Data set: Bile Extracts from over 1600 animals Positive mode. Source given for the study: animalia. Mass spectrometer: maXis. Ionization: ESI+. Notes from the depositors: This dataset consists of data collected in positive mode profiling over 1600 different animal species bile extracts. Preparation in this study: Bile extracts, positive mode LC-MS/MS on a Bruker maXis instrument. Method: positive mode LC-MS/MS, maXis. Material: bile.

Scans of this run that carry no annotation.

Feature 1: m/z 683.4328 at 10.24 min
**vs over 60%** 683.4332
**w up to 5%** 107.9566; 158.9643; 167.0570; 174.0563; 175.0365; 176.0716; 216.9193; 219.1230; 225.0485; 226.9547; 239.0877; 297.9875; 299.0546; 311.2907; 341.1935; 342.9990; 345.0053; 355.0767; 359.0390; 360.0334; 448.3461; 559.3859; 617.5068; 681.4173; 681.4507; 681.4889; 681.5591

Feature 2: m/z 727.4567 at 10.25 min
**vs over 60%** 727.4577
**m 5 to 25%** 685.4298; 686.4366
**w up to 5%** 127.0395; 134.9783; 188.0707; 216.9210; 221.0543; 226.9522; 254.8824; 310.8312; 311.2891; 320.8658; 388.9478; 478.9296; 546.3882; 686.3839; 687.4426; 724.5745; 725.4382; 725.5295; 725.5769

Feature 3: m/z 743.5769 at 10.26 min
**vs over 60%** 743.5790
**m 5 to 25%** 135.0051; 200.9548; 741.4799; 741.5519
**w up to 5%** 120.9901; 134.0049; 134.9911; 200.9286; 226.9537; 269.9933; 270.9810; 303.1241; 307.2106; 375.2259; 673.4597; 683.4144; 709.3266; 741.3603

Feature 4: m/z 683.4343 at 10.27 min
**vs over 60%** 683.4333
**w up to 5%** 134.0031; 135.0065; 158.9389; 158.9691; 176.0688; 216.9231; 226.9561; 239.0953; 244.9891; 284.9866; 311.2829; 341.0139; 343.2247; 359.0031; 359.0369; 392.1980; 429.0911; 549.4752; 551.3658; 559.3866; 560.4014; 614.4826; 681.3799; 681.4201; 681.4854; 681.5193; 681.6451

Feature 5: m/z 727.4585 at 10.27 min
**vs over 60%** 727.4602
**m 5 to 25%** 685.4355
**w up to 5%** 135.0016; 158.9662; 171.0659; 216.9274; 226.9515; 294.9305; 310.9495; 311.2992; 320.9624; 495.3217; 641.3577; 686.3392; 686.4173; 686.4479; 687.4348; 701.3903; 725.4283; 725.5386; 725.6389

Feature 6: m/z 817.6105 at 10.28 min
**vs over 60%** 815.5104; 817.6169
**m 5 to 25%** 135.0076; 226.9532; 270.9810; 683.4417; 813.6089; 815.4195; 815.6470
**w up to 5%** 158.9625; 321.8489; 684.4260; 814.6079

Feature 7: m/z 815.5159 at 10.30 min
**vs over 60%** 815.5164
**m 5 to 25%** 135.0081; 184.0774; 226.9503; 270.9773; 813.6228
**w up to 5%** 117.0784; 170.0958; 176.0535; 201.1219; 218.9197; 254.1410; 271.9725; 337.9226; 343.0862; 404.9171; 611.4884; 683.4300; 683.4739; 811.6251; 812.5630; 813.4469; 813.5078; 813.5793

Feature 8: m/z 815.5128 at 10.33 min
**vs over 60%** 815.5126
**m 5 to 25%** 135.0043; 146.9877; 158.9676; 184.0697; 200.9553; 218.9253; 226.9560; 238.9176; 270.9857; 311.2924; 683.4440; 811.5763; 813.4108; 813.5955; 813.6412
**w up to 5%** 106.9717; 184.0112; 226.0187; 342.9043; 374.8987; 435.1900; 683.3466; 684.4299

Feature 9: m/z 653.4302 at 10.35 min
**vs over 60%** 653.4266
**m 5 to 25%** 135.0435; 156.9901; 158.9644; 160.0406; 175.0380; 176.0678; 192.9261; 216.9250; 222.9357; 226.9566; 244.9803; 275.0494; 312.0226; 355.1927; 379.9211; 571.5090; 595.3712; 651.3458

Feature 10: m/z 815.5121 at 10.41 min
**vs over 60%** 815.5182
**m 5 to 25%** 184.0728; 217.9272; 226.9544; 270.9826; 311.2919; 683.3774; 683.4480; 813.6339
**w up to 5%** 167.0590; 256.9748; 271.9590; 282.9590; 292.9585; 344.3471; 375.2185; 545.4904; 678.5912

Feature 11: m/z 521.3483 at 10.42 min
**vs over 60%** 521.3440
**m 5 to 25%** 149.0334; 184.8928; 381.1908; 477.2799; 519.3834
**w up to 5%** 111.0390; 135.0047; 211.1780; 225.0444; 366.2279

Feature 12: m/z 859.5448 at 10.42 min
**vs over 60%** 859.5413
**m 5 to 25%** 123.1173; 158.9689; 226.9540; 240.2315; 313.0164; 314.9867; 688.3665; 727.4122; 727.4836; 728.4487; 855.6960; 857.5825; 857.6642

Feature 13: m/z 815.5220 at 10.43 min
**vs over 60%** 815.5142
**m 5 to 25%** 134.0234; 146.9830; 184.0773; 200.9581; 216.9167; 226.9446; 239.0996; 264.2724; 270.9822; 678.6071; 679.5730; 679.6148; 683.3884; 683.4362; 685.4442; 811.6172; 813.6433
**w up to 5%** 110.8866; 114.1034; 158.9621; 294.8767; 378.9801

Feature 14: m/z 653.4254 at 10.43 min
**vs over 60%** 653.4292
**m 5 to 25%** 111.1220; 132.9831; 148.9385; 158.9679; 216.9162; 218.9797; 226.9509; 243.9368; 285.1120; 651.4050
**w up to 5%** 135.0103; 282.2672; 583.4584

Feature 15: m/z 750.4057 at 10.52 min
**vs over 60%** 709.3798
**s 25 to 60%** 710.3878; 711.3792
**m 5 to 25%** 683.4250; 683.4478; 709.2468; 712.3785
**w up to 5%** 684.4334; 750.4096

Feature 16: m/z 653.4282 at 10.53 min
**vs over 60%** 653.4222
**m 5 to 25%** 158.9626; 226.8781; 226.9528; 243.9511; 317.2549; 651.4138

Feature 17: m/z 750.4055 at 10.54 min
**vs over 60%** 709.3825
**s 25 to 60%** 710.3856; 711.3798
**m 5 to 25%** 226.9538; 683.3440; 683.4388; 684.4335; 712.3785
**w up to 5%** 709.2358; 710.2584; 713.3935

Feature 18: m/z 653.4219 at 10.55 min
**vs over 60%** 653.4239
**m 5 to 25%** 135.0057; 158.9637; 175.0352; 177.0692; 226.9287; 226.9466; 294.9510; 315.0061; 318.9884; 506.4055; 649.4764; 651.4250

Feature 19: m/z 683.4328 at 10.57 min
**vs over 60%** 683.4319
**w up to 5%** 111.0474; 175.0413; 176.0684; 200.9596; 216.9244; 226.9514; 359.0238; 381.3092; 402.1142; 419.1953; 616.5406; 617.5674; 680.4724; 680.5866; 681.4144; 681.5178

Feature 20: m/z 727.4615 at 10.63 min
**vs over 60%** 727.4597
**m 5 to 25%** 685.4350
**w up to 5%** 187.0088; 197.9676; 226.9558; 299.1209; 334.1357; 595.3729; 686.4280; 725.4112; 725.4916; 725.5836

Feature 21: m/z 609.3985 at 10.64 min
**vs over 60%** 609.3926
**m 5 to 25%** 134.0206; 135.0065; 200.9534; 216.0666; 270.9732; 509.2903; 573.8499; 607.3750; 607.5121
**w up to 5%** 201.0264; 404.9463

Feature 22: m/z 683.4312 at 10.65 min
**vs over 60%** 683.4310
**w up to 5%** 115.9685; 158.9641; 188.0649; 208.8936; 216.9130; 226.9588; 271.1425; 276.0229; 306.0906; 311.9970; 367.9443; 419.2273; 420.2063; 551.3396; 597.3326; 680.4292; 680.7178; 681.3802; 681.4255; 681.5612

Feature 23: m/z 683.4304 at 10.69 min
**vs over 60%** 683.4296
**w up to 5%** 127.0398; 158.9494; 226.9469; 243.1219; 243.9373; 680.5796; 681.3917

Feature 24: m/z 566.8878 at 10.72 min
**vs over 60%** 226.9534; 565.3743
**s 25 to 60%** 158.9653
**m 5 to 25%** 108.9918; 135.0053; 161.0230; 162.0494; 165.0193; 170.0771; 265.2439; 281.2942; 282.2851; 295.0688; 299.3090; 310.3082; 565.2064
**w up to 5%** 158.9442; 246.1099; 563.3950; 564.3622

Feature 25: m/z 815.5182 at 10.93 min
**vs over 60%** 815.5132
**m 5 to 25%** 683.4280; 684.4440
**w up to 5%** 133.0817; 146.9817; 216.9547; 226.9380; 270.9764; 611.4720; 612.5020; 727.4557; 812.6421; 813.6437

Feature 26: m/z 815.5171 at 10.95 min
**vs over 60%** 815.5167
**m 5 to 25%** 184.0737; 683.4384; 813.6900
**w up to 5%** 226.9514; 373.3347; 721.5027; 813.5121; 813.6346

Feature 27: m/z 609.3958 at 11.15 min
**vs over 60%** 609.3995
**m 5 to 25%** 135.0059; 155.0733; 171.0593; 172.0366; 269.9743; 271.9845; 607.3732

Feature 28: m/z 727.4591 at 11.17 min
**vs over 60%** 727.4597
**m 5 to 25%** 685.4402
**w up to 5%** 199.0925; 200.9515; 271.0208; 273.2225; 284.9874; 408.8733; 685.1405; 686.4366; 687.4091; 725.4569

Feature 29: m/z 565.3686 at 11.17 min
**vs over 60%** 565.3753
**s 25 to 60%** 158.9679; 226.9527
**m 5 to 25%** 226.9245; 293.9824; 294.9388; 563.4018

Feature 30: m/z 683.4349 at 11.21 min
**vs over 60%** 683.4363
**w up to 5%** 135.0021; 156.9610; 183.1034; 246.1150; 260.1309; 315.0850; 435.2109; 557.2612; 630.3077; 681.3892
